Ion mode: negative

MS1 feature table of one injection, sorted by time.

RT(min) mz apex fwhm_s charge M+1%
14.84 697.487 3.3e1 11 - -
14.84 293.176 2.5e1 3 - -
14.84 114.934 2.4e1 7 - -
14.84 669.475 2.0e1 4 - -
14.84 104.923 8.1e0 5 - -
14.85 467.311 1.6e1 7 - -
14.86 101.932 1.8e1 4 - -
14.86 318.724 1.3e1 5 - -
14.87 887.677 2.4e1 6 - -
14.87 118.929 1.2e1 6 - -
14.87 310.738 9.1e0 5 - -
14.87 159.864 1.4e1 7 - -
14.87 483.320 1.1e1 5 - -
14.88 902.683 1.2e1 3 - -
14.89 495.322 1.2e1 5 - -
14.91 683.484 2.2e1 4 - -
14.91 713.179 1.8e1 8 - -
14.92 451.337 3.1e1 5 - -
14.92 112.983 2.3e1 5 - -
14.92 321.215 1.5e1 5 - -
14.92 155.868 7.1e0 3 - -
14.93 208.826 2.7e1 3 - -
14.93 437.332 1.0e1 4 - -
14.94 485.283 4.8e1 18 - -
14.94 160.843 1.7e1 4 - -
14.94 316.726 1.3e1 8 - -
14.95 200.854 2.6e1 5 - -
14.95 451.327 2.4e1 5 - -
14.96 174.827 4.0e1 7 - -
14.96 162.840 2.1e1 4 - -
14.96 210.822 1.7e1 4 - -
14.96 178.867 1.5e1 6 - -
14.97 200.852 2.7e1 5 - -
14.97 101.928 1.8e1 14 - -
14.97 655.401 1.7e1 4 - -
14.97 712.477 1.6e1 4 - -
14.97 206.828 7.1e0 4 - -
14.98 465.331 3.3e1 14 - -
14.98 467.327 2.3e1 5 - -
14.98 184.855 1.0e1 6 - -
14.98 125.929 1.4e1 7 - -
14.99 210.817 1.6e1 3 - -
15.01 164.839 1.2e1 6 - -
15.02 161.864 1.3e1 5 - -
15.02 599.449 1.0e1 5 - -
15.03 197.802 2.2e1 5 - -
15.04 669.483 2.7e1 6 - -
15.04 711.517 1.4e1 5 - -
15.04 182.853 8.0e0 4 - -
15.05 481.321 2.9e1 15 - -
15.05 494.098 2.1e1 4 - -
15.06 901.675 2.4e1 5 - -
15.06 125.925 2.2e1 6 - -
15.06 113.925 1.5e1 5 - -
15.06 421.235 1.1e1 6 - -
15.07 200.856 4.9e1 4 - -
15.07 496.108 1.0e1 5 - -
15.08 162.842 2.2e1 6 - -
15.09 492.111 2.2e1 8 - -
15.09 903.670 2.0e1 6 - -
15.09 671.506 1.1e1 6 - -
15.10 925.207 2.0e1 4 - -
15.10 433.328 1.0e1 4 - -
15.10 397.220 9.4e0 5 - -
15.11 698.485 2.1e1 6 - -
15.12 713.175 2.2e1 11 - -
15.12 308.742 2.1e1 5 - -
15.12 144.924 1.6e1 4 - -
15.14 208.820 2.7e1 6 - -
15.14 888.677 2.3e1 6 - -
15.14 572.414 1.6e1 4 - -
15.14 699.476 1.4e1 3 - -
15.14 135.897 1.1e1 7 - -
15.14 195.811 2.7e1 8 - -
15.15 467.321 2.0e1 3 - -
15.15 321.211 1.7e1 6 - -
15.15 437.340 1.3e1 7 - -
15.15 306.744 1.2e1 6 - -
15.15 201.856 1.1e1 4 - -
15.15 206.822 8.1e0 4 - -
15.16 216.845 3.0e1 6 - -
15.16 160.840 2.2e1 4 - -
15.16 889.670 1.3e1 4 - -
15.17 926.243 1.3e1 6 - -
15.17 264.171 1.3e1 4 - -
15.18 627.432 1.3e1 5 - -
15.19 144.921 1.8e1 8 - -
15.19 670.473 1.1e1 3 - -
15.20 210.821 2.4e1 11 - -
15.20 118.927 1.9e1 7 - -
15.20 437.331 1.5e1 5 - -
15.20 113.926 2.3e1 14 - -
15.21 200.854 4.0e1 4 - -
15.21 467.312 3.1e1 4 - -
15.21 308.747 2.9e1 7 - -
15.21 909.745 9.1e0 5 - -
15.22 197.805 2.6e1 5 - -
15.22 713.181 2.5e1 6 - -
15.22 101.930 2.2e1 3 - -
15.23 293.182 2.8e1 4 - -
15.23 114.933 2.5e1 5 - -
15.23 714.523 1.4e1 6 - -
15.24 887.661 3.7e1 3 - -
15.24 174.827 3.2e1 9 - -
15.24 457.305 1.6e1 7 - -
15.25 492.104 3.4e1 7 - -
15.25 306.751 1.5e1 4 - -
15.25 485.285 4.4e1 11 - -
15.25 208.824 3.1e1 16 - -
15.25 219.847 1.1e1 4 - -
15.26 685.518 2.2e1 3 - -
15.26 486.272 2.0e1 4 - -
15.26 118.903 1.8e1 18 - -
15.28 481.332 4.4e1 7 - -
15.28 200.858 4.2e1 6 - -
15.28 118.930 2.1e1 5 - -
15.28 714.174 1.8e1 7 - -
15.28 493.114 1.2e1 4 - -
15.29 114.930 2.6e1 5 - -
15.29 125.926 2.5e1 10 - -
15.29 741.512 1.3e1 3 - -
15.30 669.493 3.8e1 9 - -
15.30 697.499 3.5e1 5 - -
15.30 902.663 3.3e1 4 - -
15.30 439.242 2.0e1 4 - -
15.30 889.706 1.3e1 6 - -
15.30 705.486 1.2e1 5 - -
15.30 831.573 9.4e0 4 - -
15.31 486.287 2.0e1 6 - -
15.31 406.267 3.0e1 14 - -
15.32 195.810 2.2e1 10 - -
15.33 699.493 2.3e1 8 - -
15.33 670.488 2.2e1 4 - -
15.33 467.292 1.5e1 3 - -
15.33 573.408 1.4e1 4 - -
15.34 208.822 3.0e1 5 - -
15.34 127.872 9.1e0 3 - -
15.35 711.506 2.0e1 11 - -
15.36 325.182 2.6e1 4 - -
15.36 627.426 2.6e1 5 - -
15.36 493.109 1.2e1 7 - -
15.36 299.263 1.0e1 4 - -
15.36 902.685 4.1e1 5 - -
15.36 114.936 2.3e1 3 - -
15.36 572.430 2.0e1 3 - -
15.37 457.315 4.6e1 6 - -
15.37 465.329 4.4e1 9 - -
15.37 201.855 2.3e1 6 - -
15.37 925.208 1.9e1 3 - -
15.37 569.411 1.7e1 4 - -
15.38 887.688 4.8e1 3 - -
15.38 903.675 3.2e1 8 1 66
15.38 168.838 3.0e1 14 - -
15.38 153.873 1.0e1 8 - -
15.39 697.489 4.6e1 6 - -
15.39 114.933 3.1e1 7 - -
15.40 208.825 2.7e1 9 - -
15.40 713.504 2.2e1 5 - -
15.41 101.929 2.7e1 11 - -
15.41 667.510 1.8e1 5 - -
15.41 174.863 1.5e1 5 - -
15.42 113.925 2.7e1 5 - -
15.42 495.108 1.7e1 5 - -
15.42 611.477 8.6e0 5 - -
15.42 135.892 1.7e1 10 - -
15.43 184.863 1.4e1 6 - -
15.44 465.340 3.9e1 5 - -
15.44 325.187 2.5e1 8 - -
15.44 199.801 2.2e1 6 - -
15.44 210.822 2.0e1 3 - -
15.44 321.217 1.8e1 7 - -
15.44 183.857 1.0e1 6 - -
15.45 395.253 3.9e1 8 - -
15.45 293.176 3.3e1 7 - -
15.45 218.826 1.6e1 5 - -
15.45 310.746 1.3e1 3 - -
15.46 174.829 2.3e1 4 - -
15.47 272.800 1.1e1 5 - -
15.47 201.845 1.3e1 3 - -
15.48 887.675 5.5e1 5 - -
15.48 200.856 5.0e1 11 - -
15.49 494.100 5.1e1 13 - -
15.49 481.335 4.0e1 10 - -
15.49 160.840 3.3e1 5 - -
15.49 684.507 3.0e1 6 - -
15.49 162.838 2.8e1 4 - -
15.49 480.371 1.4e1 3 - -
15.49 535.370 9.5e0 5 - -
15.51 888.708 3.2e1 5 - -
15.51 306.753 2.1e1 4 - -
15.51 484.346 1.8e1 4 - -
15.51 164.838 1.6e1 5 - -
15.51 153.864 9.1e0 5 - -
15.52 467.316 3.0e1 12 - -
15.52 113.927 2.3e1 13 - -
15.52 249.143 1.0e1 5 - -
15.53 465.334 3.9e1 3 - -
15.53 483.336 3.4e1 8 - -
15.53 114.938 3.2e1 9 - -
15.53 168.833 2.7e1 4 - -
15.53 683.507 4.9e1 11 - -
15.53 572.426 2.3e1 4 - -
15.54 669.494 3.9e1 8 - -
15.54 170.834 3.8e1 3 - -
15.54 395.258 2.8e1 5 - -
15.54 482.337 1.4e1 6 - -
15.55 613.425 1.7e1 3 - -
15.56 714.175 1.8e1 5 - -
15.56 210.824 1.7e1 6 - -
15.57 125.926 2.9e1 21 - -
15.57 845.583 1.4e1 3 - -
15.58 162.840 3.7e1 7 - -
15.58 725.499 1.9e1 6 - -
15.58 997.792 1.8e1 5 - -
15.58 325.177 1.8e1 4 - -
15.59 451.331 4.3e1 12 - -
15.59 903.673 4.3e1 5 - -
15.59 197.807 3.7e1 14 - -
15.59 113.924 2.8e1 11 - -
15.59 184.864 1.6e1 5 - -
15.59 120.899 9.1e0 5 - -
15.60 170.831 3.5e1 11 - -
15.60 308.749 2.2e1 2 - -
15.60 831.633 1.7e1 7 - -
15.61 467.309 3.3e1 4 - -
15.61 684.510 3.3e1 4 - -
15.61 713.496 2.5e1 4 - -
15.61 443.320 1.5e1 5 - -
15.61 127.873 1.3e1 5 - -
15.61 236.809 1.1e1 4 - -
15.61 125.876 1.0e1 4 - -
15.62 168.834 2.4e1 3 - -
15.62 916.665 9.1e0 5 - -
15.63 698.487 2.8e1 6 - -
15.64 381.272 5.7e1 8 - -
15.64 406.266 3.4e1 5 - -
15.64 114.933 2.2e1 11 - -
15.64 641.470 1.7e1 5 - -
15.64 132.864 8.9e0 6 - -
15.64 1063.781 2.0e1 6 - -
15.64 210.818 1.3e1 6 - -
15.64 700.512 1.2e1 6 - -
15.65 195.810 4.2e1 8 - -
15.65 234.813 2.6e1 4 - -
15.65 325.183 2.2e1 4 - -
15.65 201.856 2.2e1 5 - -
15.65 321.219 1.5e1 6 - -
15.66 160.839 4.2e1 4 - -
15.66 216.851 3.8e1 13 - -
15.66 925.212 3.1e1 6 - -
15.66 904.666 2.6e1 4 - -
15.66 164.837 2.2e1 8 - -
15.66 845.596 2.1e1 4 - -
15.66 926.233 1.3e1 5 - -
15.67 114.936 2.4e1 4 - -
15.67 496.318 1.2e1 3 - -
15.68 144.922 2.4e1 15 - -
15.68 172.827 1.9e1 6 - -
15.68 493.115 1.8e1 3 - -
15.68 407.256 1.8e1 3 - -
15.69 572.435 2.9e1 5 - -
15.69 711.446 1.1e1 5 - -
15.69 199.851 5.8e1 11 - -
15.69 697.497 5.5e1 3 - -
15.69 425.274 2.5e1 9 - -
15.70 998.796 1.1e1 7 - -
15.71 669.496 4.0e1 4 - -
15.71 325.187 1.9e1 7 - -
15.71 153.871 1.6e1 6 - -
15.71 221.835 1.5e1 4 - -
15.72 308.748 2.3e1 5 - -
15.72 671.501 1.9e1 5 - -
15.72 832.649 1.5e1 3 - -
15.72 527.421 1.3e1 5 - -
15.72 695.544 1.0e1 5 - -
15.72 1014.562 7.1e0 6 - -
15.73 112.984 4.1e1 39 - -
15.73 997.796 1.7e1 3 - -
15.74 739.493 1.6e1 4 - -
15.74 425.249 1.3e1 5 - -
15.74 629.445 2.4e1 3 - -
15.74 118.925 1.9e1 10 - -
15.74 201.847 1.9e1 6 - -
15.75 700.517 1.2e1 4 - -
15.75 132.870 9.7e0 3 - -
15.76 713.494 2.8e1 4 - -
15.76 889.678 2.6e1 6 - -
15.76 210.825 1.3e1 6 - -
15.77 667.515 2.3e1 6 - -
15.78 1063.791 1.8e1 6 - -
15.79 136.890 4.4e1 23 - -
15.79 234.820 3.0e1 8 - -
15.79 466.345 2.1e1 4 - -
15.79 1029.568 1.0e1 3 - -
15.80 199.848 5.8e1 13 - -
15.80 699.490 2.5e1 6 - -
15.80 183.854 1.3e1 11 - -
15.80 125.874 1.1e1 4 - -
15.80 481.326 4.7e1 16 - -
15.80 572.426 3.7e1 6 - -
15.80 144.919 2.9e1 18 - -
15.80 573.429 2.8e1 4 - -
15.80 178.842 1.0e1 4 - -
15.81 481.320 4.6e1 5 - -
15.81 439.316 2.8e1 5 - -
15.81 637.135 1.2e1 4 - -
15.82 831.632 2.6e1 5 - -
15.82 118.896 9.2e0 6 - -
15.83 199.803 4.0e1 10 - -
15.83 628.440 3.2e1 7 - -
15.83 925.204 2.9e1 6 - -
15.83 905.696 1.3e1 4 - -
15.84 496.102 4.0e1 11 - -
15.84 170.833 2.7e1 6 - -
15.84 713.485 2.6e1 3 - -
15.85 355.158 4.9e1 6 - -
15.85 125.926 3.7e1 10 - -
15.85 221.838 3.2e1 7 - -
15.85 172.832 2.3e1 6 - -
15.85 437.335 2.1e1 5 - -
15.85 703.485 1.5e1 5 - -
15.85 219.845 4.0e1 7 - -
15.85 144.922 2.6e1 7 - -
15.85 357.153 2.5e1 7 - -
15.85 711.521 2.4e1 4 - -
15.85 135.896 2.3e1 19 - -
15.85 123.901 1.7e1 9 - -
15.86 1050.776 1.4e1 3 - -
15.87 155.870 1.2e1 3 - -
15.88 293.178 2.9e1 5 - -
15.88 905.685 2.4e1 7 - -
15.89 406.266 3.7e1 12 - -
15.89 1063.789 2.4e1 4 - -
15.89 114.935 2.3e1 9 - -
15.90 153.867 2.6e1 10 - -
15.90 925.240 2.1e1 4 - -
15.90 206.824 1.6e1 6 - -
15.91 465.341 5.6e1 4 - -
15.91 234.818 2.9e1 8 - -
15.91 885.672 2.2e1 5 1 45
15.91 101.930 3.4e1 29 - -
15.91 773.413 1.0e1 3 - -
15.92 701.507 5.9e1 11 - -
15.92 406.275 3.3e1 8 - -
15.92 125.875 2.0e1 10 - -
15.92 592.212 1.3e1 3 - -
15.93 136.892 4.6e1 7 - -
15.93 832.608 2.6e1 4 - -
15.93 931.682 1.7e1 4 - -
15.93 236.815 1.4e1 5 - -
15.94 469.328 3.5e1 7 - -
15.94 125.929 3.2e1 10 - -
15.94 170.830 1.6e1 4 - -
15.94 715.182 8.5e0 5 - -
15.95 915.679 3.0e1 5 - -
15.96 482.323 1.6e1 5 - -
15.96 308.748 1.7e1 5 - -
15.97 904.686 4.6e1 20 - -
15.97 1027.532 1.9e1 6 - -
15.97 729.509 1.3e1 4 - -
15.98 199.805 5.0e1 3 - -
15.98 293.176 2.9e1 6 - -
15.98 216.851 2.1e1 5 - -
15.99 669.497 4.9e1 13 - -
16.00 395.286 4.6e1 5 - -
16.00 523.338 2.5e1 3 - -
16.00 321.223 1.7e1 3 - -
16.00 681.503 1.7e1 6 - -
16.00 114.930 1.6e1 4 - -
16.01 831.613 3.3e1 8 - -
16.02 713.169 2.2e1 6 - -
16.02 201.803 1.9e1 12 - -
16.02 809.389 1.9e1 4 - -
16.02 249.150 1.4e1 4 - -
16.02 669.506 5.3e1 8 - -
16.02 219.846 3.8e1 4 - -
16.02 113.926 3.2e1 7 - -
16.03 926.242 2.3e1 5 - -
16.03 118.924 1.3e1 5 - -
16.03 217.852 8.8e0 3 - -
16.04 555.422 2.0e1 6 - -
16.04 507.397 1.4e1 5 - -
16.05 701.509 2.9e1 4 - -
16.05 153.869 2.7e1 14 - -
16.05 321.216 1.9e1 5 - -
16.05 114.935 1.6e1 7 - -
16.05 491.366 1.4e1 3 - -
16.06 1064.797 2.5e1 3 - -
16.07 406.269 3.7e1 4 - -
16.07 1026.527 2.7e1 8 - -
16.07 277.140 1.3e1 3 - -
16.07 705.512 1.3e1 5 - -
16.07 699.498 3.8e1 6 - -
16.07 492.102 3.2e1 3 - -
16.07 113.922 2.3e1 5 - -
16.07 886.671 1.8e1 5 - -
16.07 141.866 1.5e1 4 - -
16.10 424.379 5.5e1 5 - -
16.10 164.838 4.5e1 6 - -
16.10 201.849 3.8e1 6 - -
